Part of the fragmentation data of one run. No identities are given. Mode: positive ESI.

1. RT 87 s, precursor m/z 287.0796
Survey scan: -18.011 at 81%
| m/z | rel. int. |
|---|---|
| 229.0003 | 35 |
| 227.0417 | 53 |
| 227.0223 | 100 |
| 130.0134 | 27 |
| 80.9755 | 22 |

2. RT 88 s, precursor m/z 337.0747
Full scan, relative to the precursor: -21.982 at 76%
| m/z | rel. int. |
|---|---|
| 310.9399 | 100 |
| 235.0235 | 88 |
| 167.1117 | 88 |
| 153.8165 | 95 |
| 136.9102 | 85 |

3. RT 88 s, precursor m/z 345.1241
| m/z | rel. int. |
|---|---|
| 303.0549 | 47 |
| 261.0309 | 92 |
| 218.8073 | 22 |
| 176.2210 | 23 |
| 154.8901 | 20 |
| 154.0542 | 26 |
| 104.9927 | 100 |

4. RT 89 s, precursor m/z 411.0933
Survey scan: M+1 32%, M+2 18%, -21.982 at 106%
| m/z | rel. int. |
|---|---|
| 411.0937 | 100 |
| 355.7875 | 2 |
| 275.2024 | 2 |
| 168.8703 | 2 |
| 168.1169 | 2 |
| 82.9568 | 2 |
| 62.0742 | 2 |
| 61.0676 | 1 |
| 56.9327 | 1 |

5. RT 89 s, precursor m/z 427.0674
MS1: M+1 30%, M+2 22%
| m/z | rel. int. |
|---|---|
| 214.1262 | 99 |
| 166.1431 | 100 |
| 131.8671 | 86 |
| 64.9893 | 87 |

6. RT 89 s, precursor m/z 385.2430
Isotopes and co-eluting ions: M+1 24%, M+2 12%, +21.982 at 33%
| m/z | rel. int. |
|---|---|
| 274.1801 | 29 |
| 208.8484 | 31 |
| 175.0455 | 100 |
| 103.0544 | 26 |
| 74.0172 | 25 |

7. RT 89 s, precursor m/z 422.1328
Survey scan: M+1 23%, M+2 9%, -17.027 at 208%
| m/z | rel. int. |
|---|---|
| 371.0626 | 100 |
| 235.7368 | 67 |
| 214.7901 | 61 |
| 139.0749 | 47 |
| 91.0578 | 84 |
| 80.9689 | 50 |
| 76.9396 | 52 |

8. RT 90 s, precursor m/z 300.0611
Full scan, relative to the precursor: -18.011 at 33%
| m/z | rel. int. |
|---|---|
| 300.0622 | 100 |
| 286.0296 | 7 |
| 284.0303 | 5 |
| 282.0536 | 3 |
| 267.9995 | 2 |
| 245.0397 | 2 |
| 239.0556 | 1 |
| 238.2862 | 2 |
| 229.7944 | 2 |
| 210.2274 | 1 |
| 149.0327 | 2 |
| 110.9186 | 1 |
| 91.0582 | 2 |

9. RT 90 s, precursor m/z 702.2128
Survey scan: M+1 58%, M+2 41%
| m/z | rel. int. |
|---|---|
| 637.1786 | 100 |
| 252.0131 | 78 |
| 236.9423 | 88 |
| 201.9383 | 92 |
| 91.0582 | 89 |
| 54.9571 | 61 |

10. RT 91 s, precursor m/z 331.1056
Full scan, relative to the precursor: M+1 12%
| m/z | rel. int. |
|---|---|
| 268.9269 | 16 |
| 247.0122 | 100 |
| 229.0012 | 96 |
| 144.8303 | 15 |
| 104.9923 | 16 |
| 72.0899 | 15 |
| 71.0039 | 15 |

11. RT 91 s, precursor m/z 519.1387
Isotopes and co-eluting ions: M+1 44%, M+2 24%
| m/z | rel. int. |
|---|---|
| 447.7553 | 100 |
| 299.0627 | 75 |
| 210.2142 | 75 |
| 173.0193 | 82 |
| 121.9591 | 78 |

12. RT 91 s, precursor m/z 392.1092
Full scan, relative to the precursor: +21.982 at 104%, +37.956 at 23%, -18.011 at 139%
| m/z | rel. int. |
|---|---|
| 222.7556 | 33 |
| 109.0053 | 33 |
| 91.0581 | 100 |
| 85.0978 | 33 |

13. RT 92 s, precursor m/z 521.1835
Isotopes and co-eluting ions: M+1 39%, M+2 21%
| m/z | rel. int. |
|---|---|
| 494.1957 | 7 |
| 450.2257 | 6 |
| 176.9597 | 6 |
| 59.0613 | 100 |

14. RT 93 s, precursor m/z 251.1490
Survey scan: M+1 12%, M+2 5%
| m/z | rel. int. |
|---|---|
| 248.0118 | 1 |
| 230.0022 | 2 |
| 228.0223 | 1 |
| 209.1025 | 20 |
| 169.0347 | 5 |
| 167.0555 | 100 |
| 149.0450 | 13 |

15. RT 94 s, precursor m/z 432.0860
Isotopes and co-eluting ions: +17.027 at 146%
| m/z | rel. int. |
|---|---|
| 365.1921 | 13 |
| 362.0278 | 54 |
| 361.0261 | 25 |
| 345.9766 | 20 |
| 167.0558 | 17 |
| 142.0474 | 12 |
| 125.9932 | 10 |
| 107.8587 | 12 |
| 93.0548 | 16 |
| 91.0581 | 100 |
| 78.0302 | 11 |
| 78.0200 | 10 |
| 73.0476 | 22 |

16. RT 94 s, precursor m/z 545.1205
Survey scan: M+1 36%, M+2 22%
| m/z | rel. int. |
|---|---|
| 469.0678 | 100 |
| 379.2025 | 72 |
| 365.7478 | 76 |
| 299.0651 | 91 |
| 117.1072 | 86 |

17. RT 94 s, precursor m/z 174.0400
| m/z | rel. int. |
|---|---|
| 169.0351 | 100 |
| 151.0241 | 10 |
| 131.9839 | 10 |
| 59.9831 | 8 |

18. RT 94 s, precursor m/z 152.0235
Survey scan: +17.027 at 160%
| m/z | rel. int. |
|---|---|
| 116.8305 | 82 |
| 110.0602 | 100 |
| 86.7120 | 69 |
| 75.5458 | 62 |
| 53.1822 | 62 |

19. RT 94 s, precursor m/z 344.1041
| m/z | rel. int. |
|---|---|
| 302.0590 | 100 |
| 301.0588 | 18 |
| 286.0107 | 11 |
| 235.2278 | 5 |

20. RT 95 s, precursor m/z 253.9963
| m/z | rel. int. |
|---|---|
| 170.0351 | 100 |
| 169.0522 | 68 |
| 169.0348 | 67 |
| 116.8438 | 46 |
| 91.9603 | 44 |
| 88.0076 | 43 |
| 67.0741 | 37 |

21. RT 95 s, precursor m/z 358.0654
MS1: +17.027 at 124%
| m/z | rel. int. |
|---|---|
| 358.0682 | 6 |
| 306.0166 | 3 |
| 300.0623 | 100 |
| 299.0618 | 13 |
| 290.6819 | 2 |
| 288.0074 | 9 |
| 287.0069 | 3 |
| 286.0105 | 5 |
| 284.0309 | 5 |
| 283.0302 | 2 |
| 282.0526 | 6 |
| 267.9987 | 2 |
| 191.1066 | 5 |
| 93.0548 | 5 |
| 92.0621 | 3 |
| 92.0574 | 5 |
| 91.0580 | 21 |
| 73.0477 | 4 |

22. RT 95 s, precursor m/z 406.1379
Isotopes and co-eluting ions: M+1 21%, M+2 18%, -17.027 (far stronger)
| m/z | rel. int. |
|---|---|
| 217.8352 | 86 |
| 156.1299 | 87 |
| 146.1662 | 100 |
| 135.0533 | 79 |

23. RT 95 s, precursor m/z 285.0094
| m/z | rel. int. |
|---|---|
| 285.0093 | 6 |
| 268.9782 | 6 |
| 261.0315 | 2 |
| 247.0130 | 3 |
| 245.0320 | 2 |
| 229.0201 | 11 |
| 229.0011 | 5 |
| 227.0708 | 2 |
| 227.0402 | 96 |
| 227.0212 | 17 |
| 226.0426 | 8 |
| 225.0620 | 51 |
| 225.0427 | 100 |
| 223.0635 | 2 |
| 209.0291 | 2 |
| 207.0327 | 2 |
| 156.9828 | 1 |
| 131.8263 | 2 |

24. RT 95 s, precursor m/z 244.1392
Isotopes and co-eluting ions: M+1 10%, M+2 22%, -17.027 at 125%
| m/z | rel. int. |
|---|---|
| 228.0403 | 18 |
| 226.0620 | 7 |
| 184.0823 | 5 |
| 179.0764 | 78 |
| 161.0659 | 82 |
| 161.0401 | 5 |
| 160.0455 | 32 |
| 143.0559 | 4 |
| 142.0350 | 64 |
| 137.0295 | 65 |
| 119.0192 | 100 |
| 118.0085 | 3 |
| 112.0979 | 4 |
| 101.0092 | 6 |

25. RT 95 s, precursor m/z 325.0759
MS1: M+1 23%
| m/z | rel. int. |
|---|---|
| 302.0603 | 100 |
| 301.0598 | 21 |
| 285.0082 | 21 |
| 170.2028 | 11 |
| 99.9463 | 9 |
| 84.9869 | 9 |
| 78.9824 | 10 |
| 60.9185 | 9 |

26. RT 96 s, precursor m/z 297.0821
| m/z | rel. int. |
|---|---|
| 283.0302 | 100 |
| 281.0506 | 28 |
| 274.1555 | 2 |
| 266.9988 | 17 |
| 265.0204 | 4 |
| 258.0721 | 2 |
| 228.8436 | 2 |
| 227.0208 | 2 |
| 225.0428 | 12 |
| 166.9631 | 2 |
| 97.8755 | 1 |
| 91.0580 | 17 |
| 73.0476 | 13 |
| 57.0548 | 1 |

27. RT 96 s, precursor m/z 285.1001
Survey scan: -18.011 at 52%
| m/z | rel. int. |
|---|---|
| 268.9781 | 6 |
| 261.0335 | 2 |
| 247.0124 | 4 |
| 245.0329 | 2 |
| 229.0197 | 13 |
| 229.0002 | 4 |
| 227.0403 | 100 |
| 227.0214 | 18 |
| 226.0436 | 5 |
| 225.0862 | 3 |
| 225.0620 | 44 |
| 225.0427 | 85 |
| 224.0648 | 3 |
| 223.0631 | 2 |
| 209.0297 | 2 |
| 64.9443 | 1 |

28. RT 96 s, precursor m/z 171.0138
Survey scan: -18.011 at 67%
| m/z | rel. int. |
|---|---|
| 171.0163 | 60 |
| 89.0716 | 100 |
| 71.0498 | 41 |

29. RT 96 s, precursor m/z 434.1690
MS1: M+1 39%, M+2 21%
| m/z | rel. int. |
|---|---|
| 214.1177 | 59 |
| 91.0579 | 100 |
| 81.9423 | 51 |
| 62.9700 | 52 |

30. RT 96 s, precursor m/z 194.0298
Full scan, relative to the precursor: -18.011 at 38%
| m/z | rel. int. |
|---|---|
| 171.0316 | 100 |
| 171.0150 | 68 |
| 170.0554 | 39 |
| 170.0342 | 46 |
| 163.0356 | 27 |
| 118.9024 | 25 |

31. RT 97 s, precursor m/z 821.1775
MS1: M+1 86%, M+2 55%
| m/z | rel. int. |
|---|---|
| 699.1246 | 100 |
| 683.3862 | 97 |
| 541.5939 | 100 |
| 228.7740 | 93 |
| 84.8652 | 78 |

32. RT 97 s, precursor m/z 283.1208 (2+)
| m/z | rel. int. |
|---|---|
| 301.0591 | 24 |
| 285.0282 | 5 |
| 285.0052 | 2 |
| 268.9984 | 1 |
| 227.0221 | 12 |
| 225.0427 | 100 |
| 223.0635 | 50 |
| 207.0318 | 2 |
| 91.0580 | 1 |

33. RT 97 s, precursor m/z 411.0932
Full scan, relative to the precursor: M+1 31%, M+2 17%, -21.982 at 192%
| m/z | rel. int. |
|---|---|
| 411.0938 | 100 |
| 164.0187 | 3 |
| 77.9545 | 2 |
| 76.8982 | 2 |

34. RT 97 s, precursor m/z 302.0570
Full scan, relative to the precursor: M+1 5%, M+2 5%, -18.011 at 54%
| m/z | rel. int. |
|---|---|
| 302.0596 | 100 |
| 226.0437 | 8 |
| 54.9178 | 5 |

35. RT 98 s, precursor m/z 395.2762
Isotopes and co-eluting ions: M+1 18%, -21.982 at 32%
| m/z | rel. int. |
|---|---|
| 395.2762 | 100 |
| 261.9481 | 11 |
| 246.1246 | 11 |
| 209.1178 | 15 |
| 103.9823 | 12 |
| 93.0405 | 11 |
| 58.0519 | 10 |

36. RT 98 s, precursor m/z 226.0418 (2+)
| m/z | rel. int. |
|---|---|
| 248.0126 | 3 |
| 230.0210 | 11 |
| 230.0003 | 3 |
| 228.0407 | 100 |
| 226.0428 | 60 |
| 210.0307 | 3 |
| 168.1375 | 2 |
| 162.0673 | 3 |
| 161.0457 | 3 |
| 160.0457 | 2 |
| 158.8964 | 2 |
| 150.1352 | 2 |
| 146.6392 | 2 |
| 143.0361 | 6 |
| 142.0351 | 3 |
| 138.0313 | 3 |
| 120.0197 | 4 |
| 111.8731 | 2 |

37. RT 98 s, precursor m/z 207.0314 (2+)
| m/z | rel. int. |
|---|---|
| 227.0223 | 24 |
| 225.0428 | 100 |
| 167.0559 | 10 |
| 143.0364 | 6 |
| 53.5412 | 3 |

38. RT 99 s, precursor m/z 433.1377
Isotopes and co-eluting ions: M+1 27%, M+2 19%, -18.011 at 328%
| m/z | rel. int. |
|---|---|
| 421.9850 | 15 |
| 359.0273 | 36 |
| 346.9760 | 16 |
| 344.9759 | 32 |
| 301.2351 | 13 |
| 221.9280 | 12 |
| 130.8858 | 12 |
| 129.0380 | 12 |
| 103.1157 | 12 |
| 91.0579 | 100 |
| 73.0477 | 18 |
| 62.9826 | 16 |

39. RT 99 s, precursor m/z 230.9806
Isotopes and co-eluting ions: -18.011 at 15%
| m/z | rel. int. |
|---|---|
| 191.6574 | 87 |
| 184.3021 | 100 |
| 181.2863 | 83 |
| 156.3323 | 91 |
| 120.6978 | 96 |
| 65.6027 | 87 |
| 57.6607 | 61 |
| 50.4114 | 69 |

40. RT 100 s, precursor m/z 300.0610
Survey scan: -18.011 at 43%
| m/z | rel. int. |
|---|---|
| 300.0624 | 100 |
| 286.0282 | 11 |
| 284.0262 | 9 |
| 282.0527 | 6 |
| 257.9946 | 2 |
| 209.1744 | 1 |
| 193.8828 | 2 |
| 91.0578 | 3 |

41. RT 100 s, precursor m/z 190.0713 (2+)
| m/z | rel. int. |
|---|---|
| 169.0347 | 24 |
| 167.0555 | 100 |
| 151.0245 | 2 |
| 149.0449 | 10 |

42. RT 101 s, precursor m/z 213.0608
| m/z | rel. int. |
|---|---|
| 203.3830 | 42 |
| 171.0316 | 100 |
| 171.0137 | 62 |
| 138.7010 | 48 |
| 72.2596 | 41 |
| 68.8485 | 37 |
| 61.1166 | 30 |
| 56.8838 | 35 |

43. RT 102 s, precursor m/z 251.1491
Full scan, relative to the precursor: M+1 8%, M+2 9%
| m/z | rel. int. |
|---|---|
| 209.1025 | 22 |
| 169.0348 | 4 |
| 167.0554 | 100 |
| 149.0450 | 9 |
| 135.0807 | 3 |
| 75.0448 | 2 |
| 74.9317 | 1 |

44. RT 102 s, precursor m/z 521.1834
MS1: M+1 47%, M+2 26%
| m/z | rel. int. |
|---|---|
| 439.3650 | 14 |
| 386.9698 | 13 |
| 299.0606 | 30 |
| 176.1877 | 12 |
| 112.9268 | 11 |
| 59.0613 | 100 |

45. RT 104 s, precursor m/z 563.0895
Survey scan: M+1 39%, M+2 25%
| m/z | rel. int. |
|---|---|
| 425.4433 | 100 |
| 198.7968 | 87 |
| 160.9028 | 84 |
| 122.9230 | 78 |
| 92.9891 | 74 |

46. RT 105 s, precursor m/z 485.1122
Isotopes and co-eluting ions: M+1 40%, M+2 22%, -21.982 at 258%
| m/z | rel. int. |
|---|---|
| 485.1128 | 100 |
| 414.2175 | 2 |
| 378.8464 | 3 |
| 316.8161 | 2 |
| 81.1171 | 2 |
| 59.9673 | 2 |
| 58.9947 | 2 |

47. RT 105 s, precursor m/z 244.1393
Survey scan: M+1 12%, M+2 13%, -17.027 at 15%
| m/z | rel. int. |
|---|---|
| 200.9005 | 3 |
| 184.0812 | 3 |
| 179.0764 | 67 |
| 179.0521 | 4 |
| 161.0659 | 77 |
| 160.0454 | 38 |
| 142.0350 | 61 |
| 137.0296 | 70 |
| 124.0247 | 3 |
| 119.0192 | 100 |
| 101.0090 | 8 |

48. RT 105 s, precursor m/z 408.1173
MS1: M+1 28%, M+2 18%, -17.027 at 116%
| m/z | rel. int. |
|---|---|
| 359.0281 | 72 |
| 238.1506 | 54 |
| 124.9713 | 50 |
| 91.0579 | 100 |
| 54.9070 | 42 |

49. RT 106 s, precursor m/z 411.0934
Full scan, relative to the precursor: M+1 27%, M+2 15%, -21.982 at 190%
| m/z | rel. int. |
|---|---|
| 411.0922 | 100 |
| 393.6605 | 20 |
| 357.6848 | 21 |
| 263.7048 | 22 |
| 111.8992 | 15 |

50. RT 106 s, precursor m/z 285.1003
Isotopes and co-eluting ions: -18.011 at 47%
| m/z | rel. int. |
|---|---|
| 261.0315 | 7 |
| 229.0211 | 9 |
| 227.0405 | 94 |
| 227.0212 | 25 |
| 226.0435 | 8 |
| 225.0620 | 52 |
| 225.0427 | 100 |
| 110.8676 | 5 |
| 71.0861 | 4 |

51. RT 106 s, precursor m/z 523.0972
| m/z | rel. int. |
|---|---|
| 405.1135 | 38 |
| 232.2593 | 32 |
| 185.1545 | 37 |
| 91.0579 | 100 |
| 59.0612 | 72 |

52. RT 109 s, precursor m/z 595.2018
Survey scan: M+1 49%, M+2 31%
| m/z | rel. int. |
|---|---|
| 59.0613 | 100 |

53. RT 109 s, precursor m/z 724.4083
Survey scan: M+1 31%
| m/z | rel. int. |
|---|---|
| 584.9511 | 41 |
| 530.4937 | 40 |
| 309.7892 | 37 |
| 302.0264 | 38 |
| 179.9516 | 49 |
| 153.8514 | 39 |
| 88.1126 | 100 |
| 68.9267 | 32 |

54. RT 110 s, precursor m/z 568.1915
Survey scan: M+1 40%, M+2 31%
| m/z | rel. int. |
|---|---|
| 140.9413 | 91 |
| 121.7600 | 85 |
| 116.4363 | 99 |
| 99.2536 | 92 |
| 86.1488 | 86 |
| 73.0572 | 100 |
| 67.4917 | 79 |
| 51.2465 | 88 |

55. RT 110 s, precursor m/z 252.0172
| m/z | rel. int. |
|---|---|
| 247.0121 | 35 |
| 235.7388 | 14 |
| 230.9995 | 31 |
| 230.9792 | 14 |
| 229.0015 | 37 |
| 210.1041 | 25 |
| 168.0561 | 100 |
| 167.0556 | 54 |
| 117.0732 | 12 |
| 77.9331 | 11 |

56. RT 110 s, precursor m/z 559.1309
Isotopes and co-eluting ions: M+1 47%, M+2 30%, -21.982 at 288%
| m/z | rel. int. |
|---|---|
| 559.1315 | 100 |
| 543.0869 | 2 |
| 360.0693 | 3 |
| 359.0685 | 3 |
| 358.0686 | 4 |
| 357.0688 | 3 |
| 302.0606 | 3 |
| 91.0579 | 5 |
| 90.9036 | 2 |
| 73.0474 | 2 |

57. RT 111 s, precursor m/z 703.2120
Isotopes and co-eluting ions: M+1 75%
| m/z | rel. int. |
|---|---|
| 643.6417 | 100 |
| 182.2225 | 75 |
| 169.2030 | 80 |
| 116.9733 | 70 |
| 96.1142 | 71 |
| 90.0840 | 73 |

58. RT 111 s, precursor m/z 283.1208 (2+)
| m/z | rel. int. |
|---|---|
| 301.0594 | 14 |
| 285.0292 | 3 |
| 285.0067 | 2 |
| 227.0221 | 14 |
| 225.0428 | 100 |
| 223.0637 | 59 |
| 207.0321 | 3 |
| 91.0579 | 1 |

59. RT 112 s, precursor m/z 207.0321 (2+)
| m/z | rel. int. |
|---|---|
| 227.0224 | 28 |
| 225.0430 | 100 |
| 183.2695 | 4 |
| 167.0553 | 8 |
| 119.4226 | 4 |
| 71.7163 | 3 |
| 71.3637 | 3 |
| 67.0700 | 3 |
| 62.3994 | 3 |
| 61.7732 | 4 |
| 52.2086 | 3 |
| 50.8174 | 3 |

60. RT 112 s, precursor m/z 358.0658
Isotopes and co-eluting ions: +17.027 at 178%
| m/z | rel. int. |
|---|---|
| 358.0676 | 13 |
| 306.0192 | 3 |
| 300.0623 | 100 |
| 299.0621 | 16 |
| 288.0075 | 21 |
| 287.0075 | 9 |
| 286.0117 | 5 |
| 282.0495 | 5 |
| 204.8555 | 3 |
| 191.1069 | 13 |
| 93.0548 | 13 |
| 92.0621 | 5 |
| 92.0574 | 10 |
| 91.0579 | 49 |
| 83.0420 | 3 |
| 73.0476 | 10 |
| 67.9059 | 3 |

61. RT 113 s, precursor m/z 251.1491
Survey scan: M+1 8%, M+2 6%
| m/z | rel. int. |
|---|---|
| 230.0007 | 1 |
| 228.0223 | 2 |
| 209.1026 | 20 |
| 191.0926 | 1 |
| 169.0352 | 4 |
| 168.8938 | 1 |
| 167.0555 | 100 |
| 149.0448 | 12 |
| 135.0807 | 3 |
| 75.0447 | 1 |

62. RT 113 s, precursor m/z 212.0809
| m/z | rel. int. |
|---|---|
| 180.3356 | 29 |
| 170.0527 | 53 |
| 170.0353 | 100 |
| 156.4628 | 31 |
| 142.7453 | 28 |
| 83.7026 | 25 |
| 78.3900 | 25 |
| 70.5949 | 23 |
| 58.7032 | 22 |
| 57.4356 | 22 |
| 53.8460 | 19 |
| 52.7767 | 20 |

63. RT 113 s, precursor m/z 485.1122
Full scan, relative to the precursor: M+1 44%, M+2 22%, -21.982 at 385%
| m/z | rel. int. |
|---|---|
| 485.1125 | 100 |
| 404.3996 | 1 |
| 169.9317 | 2 |
| 133.8482 | 1 |

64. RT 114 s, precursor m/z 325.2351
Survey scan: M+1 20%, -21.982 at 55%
| m/z | rel. int. |
|---|---|
| 325.2345 | 45 |
| 302.0594 | 100 |
| 285.0098 | 43 |
| 178.0709 | 35 |
| 157.0569 | 25 |

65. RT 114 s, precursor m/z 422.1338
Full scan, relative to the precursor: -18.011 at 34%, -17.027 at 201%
| m/z | rel. int. |
|---|---|
| 371.0669 | 100 |
| 120.4269 | 73 |
| 98.0943 | 62 |
| 92.1630 | 76 |
| 85.9390 | 64 |
| 83.1757 | 57 |
| 82.5640 | 62 |
| 79.7023 | 76 |
| 77.2332 | 54 |
| 73.4412 | 71 |
| 67.6687 | 56 |
| 67.2167 | 63 |
| 66.3268 | 58 |
| 63.7725 | 56 |
| 62.4610 | 64 |

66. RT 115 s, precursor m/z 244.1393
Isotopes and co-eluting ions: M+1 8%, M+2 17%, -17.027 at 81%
| m/z | rel. int. |
|---|---|
| 230.0203 | 7 |
| 228.0409 | 52 |
| 226.0625 | 13 |
| 179.0768 | 72 |
| 161.0659 | 82 |
| 160.0455 | 35 |
| 142.0351 | 64 |
| 137.0295 | 86 |
| 136.1130 | 5 |
| 119.0192 | 100 |
| 101.0088 | 8 |
| 100.9786 | 5 |
| 50.9238 | 3 |

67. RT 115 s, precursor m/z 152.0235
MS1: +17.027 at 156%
| m/z | rel. int. |
|---|---|
| 131.7346 | 69 |
| 113.7923 | 50 |
| 111.7253 | 55 |
| 110.0602 | 100 |
| 95.6212 | 47 |
| 77.6846 | 55 |
| 75.1504 | 56 |
| 59.6308 | 41 |

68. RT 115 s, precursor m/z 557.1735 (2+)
| m/z | rel. int. |
|---|---|
| 358.0689 | 66 |
| 357.0689 | 51 |
| 356.0705 | 40 |
| 302.0602 | 22 |
| 301.0595 | 37 |
| 300.0617 | 26 |
| 299.0603 | 20 |
| 288.0079 | 29 |
| 287.0070 | 26 |
| 286.0109 | 23 |
| 285.0092 | 16 |
| 226.0614 | 16 |
| 226.0416 | 20 |
| 225.0427 | 20 |
| 224.0645 | 32 |
| 223.0637 | 40 |
| 93.0550 | 16 |
| 91.0579 | 100 |

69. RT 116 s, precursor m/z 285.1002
| m/z | rel. int. |
|---|---|
| 270.9781 | 2 |
| 268.9781 | 7 |
| 247.0119 | 4 |
| 245.0332 | 2 |
| 229.0206 | 10 |
| 229.0009 | 5 |
| 228.8884 | 2 |
| 227.0403 | 100 |
| 227.0213 | 17 |
| 226.0436 | 8 |
| 225.0620 | 48 |
| 225.0427 | 95 |
| 224.0639 | 4 |
| 215.8600 | 2 |
| 207.0335 | 2 |
| 185.9364 | 2 |
| 91.0581 | 2 |
| 85.1019 | 2 |

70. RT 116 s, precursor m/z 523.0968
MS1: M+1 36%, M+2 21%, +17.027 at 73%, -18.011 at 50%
| m/z | rel. int. |
|---|---|
| 418.9949 | 84 |
| 400.9889 | 14 |
| 372.0731 | 12 |
| 344.9745 | 26 |
| 299.0616 | 27 |
| 225.0435 | 19 |
| 223.0639 | 19 |
| 167.0554 | 34 |
| 91.0577 | 100 |
| 73.0476 | 15 |
| 59.0612 | 52 |

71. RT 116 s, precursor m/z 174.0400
| m/z | rel. int. |
|---|---|
| 169.0347 | 100 |
| 151.0242 | 15 |
| 73.6343 | 11 |
| 61.1071 | 11 |

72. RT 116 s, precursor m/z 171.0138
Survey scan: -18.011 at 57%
| m/z | rel. int. |
|---|---|
| 158.9021 | 48 |
| 120.9259 | 44 |
| 89.0716 | 100 |
| 77.0340 | 47 |

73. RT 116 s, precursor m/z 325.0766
| m/z | rel. int. |
|---|---|
| 302.0603 | 100 |
| 285.0104 | 35 |
| 188.9577 | 15 |
| 130.9004 | 13 |

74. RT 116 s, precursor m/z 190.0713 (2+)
| m/z | rel. int. |
|---|---|
| 169.0347 | 26 |
| 167.0554 | 100 |
| 151.0242 | 2 |
| 149.0449 | 10 |

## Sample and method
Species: Homo sapiens
MS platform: Thermo Scientific Q Exactive Orbitrap
Method: lipidomics positive mode
Material: cerebrospinal fluid
Clinical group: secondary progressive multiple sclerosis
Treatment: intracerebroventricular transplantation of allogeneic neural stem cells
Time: 1 month after transplantation
Sample: time group: FU1
Study: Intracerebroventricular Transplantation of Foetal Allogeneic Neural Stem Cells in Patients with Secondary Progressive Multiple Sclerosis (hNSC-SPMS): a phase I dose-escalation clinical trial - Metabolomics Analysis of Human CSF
